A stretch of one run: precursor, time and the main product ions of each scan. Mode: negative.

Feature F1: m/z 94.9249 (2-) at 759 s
Minor [≤ 5 %]: 76.9697 | Moderate [5–30 %]: 79.9571 | Major [> 30 %]: 94.9250

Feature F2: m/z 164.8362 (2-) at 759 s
Major [> 30 %]: 164.8362

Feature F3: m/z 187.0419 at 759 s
Minor [≤ 5 %]: 71.0134, 125.0971 | Major [> 30 %]: 115.0208, 187.0420

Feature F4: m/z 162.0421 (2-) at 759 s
Minor [≤ 5 %]: 120.0203 | Major [> 30 %]: 119.0363, 162.0422

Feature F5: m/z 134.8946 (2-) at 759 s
Moderate [5–30 %]: 92.0253 | Major [> 30 %]: 134.8946

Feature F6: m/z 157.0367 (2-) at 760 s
Minor [≤ 5 %]: 59.0244, 72.0087 | Moderate [5–30 %]: 71.0246, 140.0102, 157.0367 | Major [> 30 %]: 97.0043, 114.0309

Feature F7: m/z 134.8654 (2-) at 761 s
Minor [≤ 5 %]: 92.0253 | Major [> 30 %]: 134.8654

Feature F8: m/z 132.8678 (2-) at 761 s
Minor [≤ 5 %]: 132.9000 | Major [> 30 %]: 132.8679

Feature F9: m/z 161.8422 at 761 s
Minor [≤ 5 %]: 120.0203, 144.0316 | Major [> 30 %]: 119.0363, 161.8423

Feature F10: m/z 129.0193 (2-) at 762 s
Moderate [5–30 %]: 129.0194 | Major [> 30 %]: 85.0293

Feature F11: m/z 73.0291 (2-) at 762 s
Minor [≤ 5 %]: 55.1362, 55.2485, 59.7711, 67.4449, 71.2010 | Major [> 30 %]: 73.0291

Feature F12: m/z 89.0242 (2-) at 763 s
Minor [≤ 5 %]: 71.0134, 87.0086 | Major [> 30 %]: 89.0242

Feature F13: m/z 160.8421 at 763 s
Minor [≤ 5 %]: 57.0340, 99.0451 | Major [> 30 %]: 160.8422

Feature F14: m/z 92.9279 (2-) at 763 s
Moderate [5–30 %]: 93.0345, 93.0457 | Major [> 30 %]: 92.9279

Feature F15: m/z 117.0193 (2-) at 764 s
Moderate [5–30 %]: 99.0087 | Major [> 30 %]: 73.0291, 117.0194

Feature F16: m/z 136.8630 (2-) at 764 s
Minor [≤ 5 %]: 59.8978 | Moderate [5–30 %]: 93.0457 | Major [> 30 %]: 136.8628

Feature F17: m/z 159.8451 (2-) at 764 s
Minor [≤ 5 %]: 160.0399 | Moderate [5–30 %]: 160.8422 | Major [> 30 %]: 159.8452

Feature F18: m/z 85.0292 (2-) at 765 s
Minor [≤ 5 %]: 50.9393, 52.6276, 56.9632, 57.6956, 64.5793, 74.6668, 76.8992, 94.3104, 97.0349, 102.2727 | Major [> 30 %]: 85.0293

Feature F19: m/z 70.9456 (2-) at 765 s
Major [> 30 %]: 50.9369, 52.4142, 52.7941, 52.9360, 53.0235, 58.4821, 58.4837, 60.2193, 70.9455, 74.8423, 85.0735

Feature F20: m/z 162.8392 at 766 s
Major [> 30 %]: 162.8392

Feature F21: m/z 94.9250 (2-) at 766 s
Minor [≤ 5 %]: 76.9697 | Moderate [5–30 %]: 79.9571 | Major [> 30 %]: 94.9250

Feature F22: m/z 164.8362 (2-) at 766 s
Major [> 30 %]: 164.8362

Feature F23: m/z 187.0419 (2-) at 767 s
Minor [≤ 5 %]: 71.0133, 125.0971, 142.8933, 151.0258 | Moderate [5–30 %]: 115.0208 | Major [> 30 %]: 187.0420

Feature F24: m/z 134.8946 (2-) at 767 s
Moderate [5–30 %]: 92.0253 | Major [> 30 %]: 134.8946

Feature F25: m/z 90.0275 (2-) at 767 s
Minor [≤ 5 %]: 52.5176, 54.1270, 54.4286, 54.5612, 55.3262, 60.0447, 60.6547, 67.6993, 72.0168, 72.3258, 80.9661, 86.5495, 103.3824, 107.5636 | Major [> 30 %]: 90.0276

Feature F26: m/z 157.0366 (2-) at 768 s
Minor [≤ 5 %]: 59.0244 | Moderate [5–30 %]: 71.0246, 140.0101, 157.0368 | Major [> 30 %]: 97.0043, 114.0309

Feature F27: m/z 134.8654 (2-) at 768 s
Minor [≤ 5 %]: 92.0253 | Major [> 30 %]: 134.8654

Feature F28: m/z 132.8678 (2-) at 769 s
Minor [≤ 5 %]: 59.0132 | Major [> 30 %]: 132.8679

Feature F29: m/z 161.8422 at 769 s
Moderate [5–30 %]: 119.0364 | Major [> 30 %]: 161.8423

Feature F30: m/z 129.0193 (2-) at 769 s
Moderate [5–30 %]: 129.0193 | Major [> 30 %]: 85.0293

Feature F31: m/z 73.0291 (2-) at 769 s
Minor [≤ 5 %]: 50.6300, 55.2970, 55.9158, 56.8275, 62.7203, 63.9467, 65.6456, 84.0118, 85.7275 | Major [> 30 %]: 73.0291

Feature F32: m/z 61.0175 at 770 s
Major [> 30 %]: 61.0175

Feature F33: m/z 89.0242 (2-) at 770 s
Minor [≤ 5 %]: 71.0134, 87.0086 | Major [> 30 %]: 89.0242

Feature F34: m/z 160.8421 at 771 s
Minor [≤ 5 %]: 57.0339, 99.0451 | Major [> 30 %]: 160.8421

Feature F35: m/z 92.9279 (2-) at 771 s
Moderate [5–30 %]: 93.0345, 93.0456 | Major [> 30 %]: 92.9279

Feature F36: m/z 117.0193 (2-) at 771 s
Moderate [5–30 %]: 99.0088 | Major [> 30 %]: 73.0291, 117.0194

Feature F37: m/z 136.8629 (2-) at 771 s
Moderate [5–30 %]: 93.0457 | Major [> 30 %]: 136.8628

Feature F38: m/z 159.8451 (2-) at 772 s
Minor [≤ 5 %]: 160.0402 | Moderate [5–30 %]: 160.8421 | Major [> 30 %]: 159.8452

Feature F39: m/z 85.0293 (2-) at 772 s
Minor [≤ 5 %]: 50.0429, 53.3191, 53.7607, 54.5918, 55.0443, 55.7295, 59.4483, 60.3588, 60.4904, 60.5974, 63.3738, 72.4273, 73.2863, 73.9405, 74.3766, 74.7162, 76.3171, 76.4224, 90.2172 | Major [> 30 %]: 85.0293

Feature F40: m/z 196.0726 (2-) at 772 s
Minor [≤ 5 %]: 83.0249, 87.9724, 89.9696 | Moderate [5–30 %]: 70.9456, 72.9427, 93.0457, 136.0517, 152.0831, 178.0623 | Major [> 30 %]: 110.0723, 154.0623, 160.8421, 196.0728

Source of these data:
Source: Mus musculus
Instrument: Thermo Exactive Plus Orbitrap
Treatment: cystine starvation plus LPS
Material: bone marrow-derived macrophages
Genotype: wild type
Time: 9 h
Method: HILIC, negative mode
Run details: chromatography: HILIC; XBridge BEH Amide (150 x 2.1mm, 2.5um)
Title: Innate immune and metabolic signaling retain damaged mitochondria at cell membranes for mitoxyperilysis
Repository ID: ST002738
